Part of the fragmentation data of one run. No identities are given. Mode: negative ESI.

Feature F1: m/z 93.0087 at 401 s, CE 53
93.010 : 100
65.015 : 89

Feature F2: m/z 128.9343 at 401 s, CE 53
112.029 : 62
91.991 : 75
84.944 : 100
75.108 : 58

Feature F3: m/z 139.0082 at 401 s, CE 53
114.388 : 26
111.158 : 22
110.234 : 31
102.352 : 22
91.635 : 26
80.966 : 100
74.681 : 30
73.832 : 25
72.009 : 21
54.488 : 25
51.753 : 19
51.208 : 18
50.585 : 20
50.384 : 23

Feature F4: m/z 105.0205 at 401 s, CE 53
96.481 : 85
94.091 : 95
82.681 : 100
73.359 : 95
63.341 : 85
56.031 : 84

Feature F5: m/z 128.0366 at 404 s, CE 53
128.037 : 100
83.468 : 12
78.250 : 15
60.576 : 13
56.984 : 11
56.762 : 13
53.632 : 13

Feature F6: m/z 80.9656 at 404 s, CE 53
80.966 : 100
78.887 : 50

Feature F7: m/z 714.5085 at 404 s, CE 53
714.509 : 59
627.152 : 17
400.928 : 16
383.934 : 19
279.234 : 20
163.183 : 16
146.091 : 16
112.958 : 17
91.993 : 53
78.960 : 100
74.886 : 13

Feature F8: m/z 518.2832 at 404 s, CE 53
518.287 : 100
300.868 : 7
118.947 : 8
91.992 : 15
83.958 : 7
82.962 : 11
81.962 : 11
81.954 : 66
79.958 : 18

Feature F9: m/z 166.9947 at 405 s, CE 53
126.089 : 47
88.974 : 48
77.047 : 42
76.053 : 41
68.996 : 100
52.983 : 40

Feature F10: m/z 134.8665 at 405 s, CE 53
134.867 : 100
102.098 : 23
92.026 : 79
91.989 : 31
65.015 : 50

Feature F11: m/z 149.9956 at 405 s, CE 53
98.274 : 67
91.992 : 100
61.806 : 72

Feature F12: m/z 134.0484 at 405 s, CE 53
134.049 : 100
126.637 : 63
105.786 : 69
79.798 : 59
61.891 : 60

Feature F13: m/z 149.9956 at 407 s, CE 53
149.995 : 100
104.962 : 75
100.646 : 76
96.290 : 75
91.989 : 96
86.359 : 78
75.501 : 67
61.282 : 67
57.863 : 71

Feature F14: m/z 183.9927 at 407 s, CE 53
157.018 : 8
113.990 : 28
112.987 : 11
111.997 : 10
91.994 : 38
91.988 : 21
69.999 : 43
68.996 : 100
61.988 : 6

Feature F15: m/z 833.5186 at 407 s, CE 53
833.525 : 25
755.716 : 11
596.893 : 10
583.783 : 10
438.957 : 11
299.772 : 11
288.055 : 9
279.233 : 9
161.836 : 10
113.891 : 10
91.993 : 41
78.959 : 100
72.095 : 9

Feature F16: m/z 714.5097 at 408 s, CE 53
213.787 : 26
197.895 : 24
134.060 : 30
78.960 : 100
76.940 : 22
63.040 : 23
53.059 : 20

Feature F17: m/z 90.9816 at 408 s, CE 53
61.641 : 100
60.307 : 99
54.505 : 95

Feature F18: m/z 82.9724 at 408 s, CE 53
50.993 : 100

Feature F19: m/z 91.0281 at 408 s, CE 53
89.004 : 95
79.929 : 100
79.726 : 81
62.850 : 88
56.579 : 97

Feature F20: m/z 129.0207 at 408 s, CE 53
103.339 : 37
91.993 : 100
84.944 : 48
79.402 : 35
72.073 : 36

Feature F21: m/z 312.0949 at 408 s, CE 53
200.126 : 51
161.953 : 50
123.956 : 45
91.992 : 100
86.038 : 50
80.092 : 48

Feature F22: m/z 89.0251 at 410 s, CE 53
89.025 : 100
87.010 : 5

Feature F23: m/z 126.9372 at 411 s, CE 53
93.947 : 29
91.994 : 74
91.988 : 100
82.947 : 90
68.970 : 33
65.033 : 31

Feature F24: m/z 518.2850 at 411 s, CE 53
518.289 : 100
469.470 : 6
461.684 : 6
299.039 : 6
241.802 : 6
91.996 : 6
91.990 : 11
83.958 : 11
82.962 : 11
81.954 : 80
79.958 : 25
71.887 : 5
69.921 : 5
64.068 : 4

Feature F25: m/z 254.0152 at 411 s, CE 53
144.914 : 14
95.215 : 12
91.990 : 20
73.712 : 12
61.988 : 100

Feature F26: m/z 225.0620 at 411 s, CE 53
205.605 : 93
105.399 : 98
99.641 : 86
90.876 : 82
89.943 : 100
78.760 : 91
78.118 : 84
75.317 : 92

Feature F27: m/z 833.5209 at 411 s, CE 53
833.513 : 22
791.544 : 12
545.299 : 12
259.171 : 9
118.072 : 8
96.970 : 14
94.103 : 9
91.995 : 21
91.989 : 32
78.959 : 100

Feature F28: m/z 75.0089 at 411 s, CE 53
75.009 : 100
65.738 : 48
65.188 : 50
63.315 : 52
58.052 : 43

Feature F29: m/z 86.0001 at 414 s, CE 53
86.000 : 100
72.125 : 10
69.923 : 11
63.137 : 10
61.430 : 10
54.491 : 11
54.066 : 9

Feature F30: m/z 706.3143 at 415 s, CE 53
514.285 : 61
124.009 : 5
106.982 : 9
99.990 : 4
91.990 : 5
80.966 : 14
79.958 : 100

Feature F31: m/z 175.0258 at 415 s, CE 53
91.989 : 59
87.010 : 100
64.995 : 38
60.954 : 44
51.022 : 42

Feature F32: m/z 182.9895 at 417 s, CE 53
112.987 : 25
68.996 : 100

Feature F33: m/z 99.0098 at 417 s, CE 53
91.992 : 89
82.037 : 15
71.014 : 100
60.969 : 17

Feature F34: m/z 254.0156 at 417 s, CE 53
212.142 : 2
176.038 : 2
156.092 : 3
99.057 : 2
91.993 : 4
91.988 : 3
78.065 : 3
62.986 : 7
61.988 : 100

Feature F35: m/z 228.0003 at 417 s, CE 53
113.993 : 68
113.096 : 65
91.989 : 74
85.986 : 69
79.958 : 70
71.014 : 100
61.997 : 64
52.989 : 67

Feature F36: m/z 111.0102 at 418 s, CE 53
96.934 : 42
91.990 : 46
83.015 : 100
55.019 : 63

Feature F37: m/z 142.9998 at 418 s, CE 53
143.001 : 56
91.992 : 100
67.896 : 42
60.069 : 36
59.008 : 31
53.003 : 37

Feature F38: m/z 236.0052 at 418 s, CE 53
166.678 : 6
147.848 : 6
99.658 : 5
97.259 : 5
96.705 : 5
96.426 : 5
94.472 : 6
91.993 : 10
83.745 : 5
61.988 : 100
56.598 : 5

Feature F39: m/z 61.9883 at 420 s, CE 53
61.988 : 100

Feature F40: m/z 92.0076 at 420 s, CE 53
81.894 : 94
70.945 : 100
55.803 : 74
50.143 : 68

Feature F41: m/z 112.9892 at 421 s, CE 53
112.987 : 4
68.996 : 100

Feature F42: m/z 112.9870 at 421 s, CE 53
112.987 : 4
91.993 : 2
68.996 : 100

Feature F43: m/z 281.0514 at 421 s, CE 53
159.979 : 76
112.990 : 78
91.992 : 90
71.014 : 100
59.014 : 71

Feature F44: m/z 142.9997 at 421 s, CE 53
115.922 : 66
115.092 : 68
108.957 : 65
91.993 : 100

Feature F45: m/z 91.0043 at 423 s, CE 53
84.955 : 99
65.298 : 97
62.683 : 100

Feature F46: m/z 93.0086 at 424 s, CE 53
93.010 : 93
83.287 : 29
78.764 : 33
71.823 : 27
70.685 : 28
65.015 : 100

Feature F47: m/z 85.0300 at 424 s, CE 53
78.346 : 100
68.550 : 86
65.860 : 86
60.092 : 81
50.474 : 77

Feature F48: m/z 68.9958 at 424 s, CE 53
69.009 : 100

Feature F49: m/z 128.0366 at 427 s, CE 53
128.037 : 100
124.556 : 9
89.967 : 9
89.138 : 8
88.163 : 9
87.836 : 8
75.542 : 8
62.608 : 8
53.754 : 8
51.187 : 8

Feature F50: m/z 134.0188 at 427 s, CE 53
134.019 : 60
116.008 : 100
108.967 : 48
107.038 : 71
91.993 : 67
72.017 : 77

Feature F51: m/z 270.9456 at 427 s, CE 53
78.919 : 100

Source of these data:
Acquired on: Thermo Q Exactive Orbitrap
This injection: run type: pooled QC; material: Duodenum; treatment group: Quality Control; sample source: Quality Control; chromatography: HILIC; Merck SeQuant ZIC-HILIC (150 x 2.1 mm, 5 µm)
Data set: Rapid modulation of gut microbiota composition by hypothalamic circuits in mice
